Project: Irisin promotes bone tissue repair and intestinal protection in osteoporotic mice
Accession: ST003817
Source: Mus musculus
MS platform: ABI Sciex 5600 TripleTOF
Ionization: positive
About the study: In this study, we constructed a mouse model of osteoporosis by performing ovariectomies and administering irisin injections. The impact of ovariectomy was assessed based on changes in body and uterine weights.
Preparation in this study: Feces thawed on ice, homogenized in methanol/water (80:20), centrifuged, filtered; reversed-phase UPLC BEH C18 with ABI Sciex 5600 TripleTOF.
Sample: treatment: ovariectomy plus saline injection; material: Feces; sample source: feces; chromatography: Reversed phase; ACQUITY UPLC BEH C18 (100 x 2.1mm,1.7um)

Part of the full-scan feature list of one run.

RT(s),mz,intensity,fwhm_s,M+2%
759,832.5832,1.6e6,3,-
759,780.5514,1.6e6,3,-
759,804.5511,1.3e6,3,-
759,158.0926,7.5e5,8,-
759,828.5510,6.8e5,2,-
760,134.0813,6.5e6,3,-
760,194.1179,4.5e6,3,-
760,146.9804,3.4e6,71,-
760,130.0613,3.3e6,3,-
760,152.0932,3.0e6,3,-
760,159.1493,2.3e6,3,-
760,90.0555,1.9e6,3,-
760,88.0511,1.9e6,2,-
760,432.7643,1.7e6,7,-
760,76.0763,1.5e6,2,-
760,224.1286,1.4e6,4,-
760,104.1074,1.3e6,133,-
760,834.6000,1.1e6,5,-
761,786.6003,6.4e6,5,19
761,312.9432,6.4e6,2,-
761,810.6008,6.1e6,5,24
761,104.0306,5.7e6,3,-
761,287.8891,5.2e6,2,-
761,328.9154,5.1e6,2,-
761,82.0228,5.0e6,3,-
761,154.4858,4.9e6,3,-
761,784.5840,4.2e6,5,-
761,806.5693,4.1e6,5,-
761,289.8896,4.0e6,2,-
761,84.9602,3.4e6,3,-
761,276.0270,3.2e6,2,-
761,208.0396,3.1e6,2,-
761,102.5329,3.0e6,3,-
761,92.5228,2.8e6,3,-
761,171.0059,2.4e6,2,-
761,808.5827,2.4e6,5,-
761,220.5387,2.3e6,3,-
761,154.0051,1.9e6,2,-
761,143.9969,1.9e6,2,-
761,418.7485,1.7e6,7,-
761,174.9993,1.7e6,2,-
761,95.0443,1.5e6,5,-
761,205.0175,1.4e6,6,-
761,123.0807,1.3e6,10,-
761,82.0197,1.2e6,3,-
761,101.0120,1.1e6,3,-
761,106.0292,1.0e6,3,-
761,94.5472,9.4e5,2,-
761,94.5460,9.2e5,4,-
761,261.1312,8.4e5,17,-
761,190.4897,7.5e5,3,-
761,84.2852,6.6e5,3,-
761,734.5706,6.4e5,4,-
761,138.9955,4.7e6,8,-
761,112.5181,4.7e6,3,-
761,110.5190,3.7e6,14,-
761,153.9936,3.2e6,7,-
761,170.9854,2.7e6,8,-
761,97.9693,2.6e6,9,-
761,78.9995,2.1e6,3,-
761,83.5176,1.7e6,3,-
761,420.7644,1.5e6,6,-
761,160.9900,1.1e6,3,-
761,478.3304,1.1e6,4,-
761,101.0105,1.1e6,3,-
761,165.9912,1.0e6,3,-
761,129.9588,9.8e5,9,-
761,114.5188,8.3e5,11,-
761,354.9324,7.9e5,4,-
761,250.9731,7.5e5,3,-
761,221.9943,7.1e5,7,-
761,142.9593,7.1e5,9,-
761,306.8925,6.7e5,3,-
762,130.5218,3.9e6,5,-
762,108.0232,3.3e6,5,-
762,90.0076,2.8e6,13,-
762,154.9672,2.5e6,11,-
762,119.0139,2.1e6,7,-
762,178.9910,2.1e6,9,-
762,407.7567,1.7e6,5,-
762,463.2599,1.7e6,4,-
762,224.9883,1.7e6,4,-
762,627.5357,1.1e6,5,-
762,130.4920,1.1e6,4,-
762,430.7485,1.0e6,7,-
762,96.5153,9.8e5,3,-
762,341.9241,9.7e5,5,-
762,196.9935,8.4e5,9,-
762,153.9594,6.6e5,3,-
762,130.5334,6.2e5,8,-
763,165.9832,6.4e6,11,-
763,406.7485,3.6e6,7,-
763,166.9911,1.7e6,11,-
763,471.2461,1.6e6,6,-
763,193.0067,1.3e6,7,-
763,166.9546,1.2e6,7,-
763,116.5244,3.4e6,9,-
763,181.9782,1.5e6,8,-
763,125.5297,8.7e5,7,-
764,110.0165,2.1e6,14,-
765,90.0058,1.1e6,15,-
765,167.9988,6.8e5,8,-
765,126.9722,6.6e5,9,-
765,110.0171,1.9e6,7,-
765,196.0170,1.7e6,15,-
765,140.9514,1.7e6,14,-
765,89.5042,8.0e5,5,-
765,304.8920,6.6e5,8,-
765,124.9566,6.5e5,11,-
766,155.9909,1.6e6,28,-
766,199.0298,1.1e6,21,-
766,98.0164,9.5e5,20,-
766,105.5202,7.6e5,12,-
766,201.9923,5.9e5,25,-
766,152.9951,5.3e6,26,-
766,99.0128,3.3e6,25,-
766,115.0158,2.9e6,24,-
766,249.9393,2.1e6,22,-
766,109.5244,1.4e6,15,-
766,247.9438,1.4e6,20,-
766,227.9832,1.3e6,26,-
767,147.9706,4.4e6,22,-
767,94.5028,3.0e6,23,-
767,219.5387,2.0e6,25,-
767,99.0110,1.6e6,29,-
767,123.0406,1.5e6,40,-
767,168.4840,9.5e5,9,-
767,299.9132,8.9e5,9,-
767,138.4801,7.5e5,8,-
767,214.0039,7.1e5,27,-
768,77.9993,5.3e6,32,-
768,147.0310,3.7e6,24,-
768,146.9730,6.4e5,15,-
769,149.9562,9.4e5,29,-
769,213.9833,5.2e6,4,-
769,131.9300,2.8e6,5,-
769,180.9508,2.2e6,13,-
769,170.9613,1.6e6,4,-
769,215.9799,1.6e6,4,-
769,189.9593,1.4e6,5,-
769,98.5160,1.2e6,13,-
769,133.9271,1.0e6,4,-
769,294.8633,9.6e5,9,-
769,176.9533,9.1e5,3,-
769,171.9598,6.7e5,4,-
769,173.9567,6.1e5,5,-
770,182.9479,2.0e6,12,-
770,233.9670,8.3e5,29,-
771,241.8842,2.3e6,5,-
771,266.9386,1.0e6,5,-
771,280.9159,9.9e5,5,-
771,254.9158,8.5e5,4,-
771,184.9463,7.7e5,14,-
771,199.9758,4.2e6,3,-
771,104.5073,2.5e6,22,-
771,184.0032,2.3e6,3,-
771,201.9760,1.8e6,4,-
771,171.0347,1.1e6,25,-
771,153.0112,1.0e6,26,-
771,200.9919,9.0e5,29,-
771,172.9967,8.2e5,5,-
771,203.9715,7.6e5,3,-
771,258.8868,7.5e5,10,-
771,174.5044,6.7e5,7,-
772,170.4696,7.0e5,20,-
772,93.5044,4.5e6,24,-
773,102.5095,5.8e6,26,-
773,162.9846,1.0e6,20,-
773,164.9816,5.9e5,20,-
774,235.0005,4.7e6,4,-
774,250.9730,2.0e6,5,-
774,95.5022,1.6e6,22,-
774,276.0271,1.5e6,3,-
774,252.9732,7.7e5,4,-
775,248.9316,5.9e5,29,-
776,123.9550,6.1e5,28,-
777,103.5079,3.2e6,25,-
777,116.0152,2.1e6,23,-
777,121.9581,1.1e6,20,-
777,192.9766,3.9e6,27,64
777,197.9929,1.2e6,33,-
777,110.0244,1.0e6,11,-
777,96.9614,8.0e5,57,-
777,167.9822,7.2e5,37,-
778,111.9847,1.7e6,39,-
778,98.5159,7.9e5,17,-
779,159.9650,1.0e6,107,-
780,151.9499,1.8e6,35,-
780,146.0387,1.4e6,30,-
781,149.9531,2.8e6,40,-
781,104.0091,1.7e6,36,-
781,153.9487,1.1e6,36,-
781,169.9979,1.8e6,36,-
782,172.9968,1.2e6,28,-
782,98.5091,8.9e5,23,-
790,114.9673,1.0e6,58,-
791,111.9687,3.1e6,59,-
791,276.8971,1.0e6,43,-
793,129.0548,1.3e6,44,-
806,110.5220,1.4e6,10,-
810,129.0547,1.3e6,4,-
812,129.0547,1.2e6,3,-
816,129.0547,1.1e6,3,-
839,99.0775,9.3e5,19,-
863,99.0775,9.2e5,10,-
881,99.0775,8.2e5,10,-
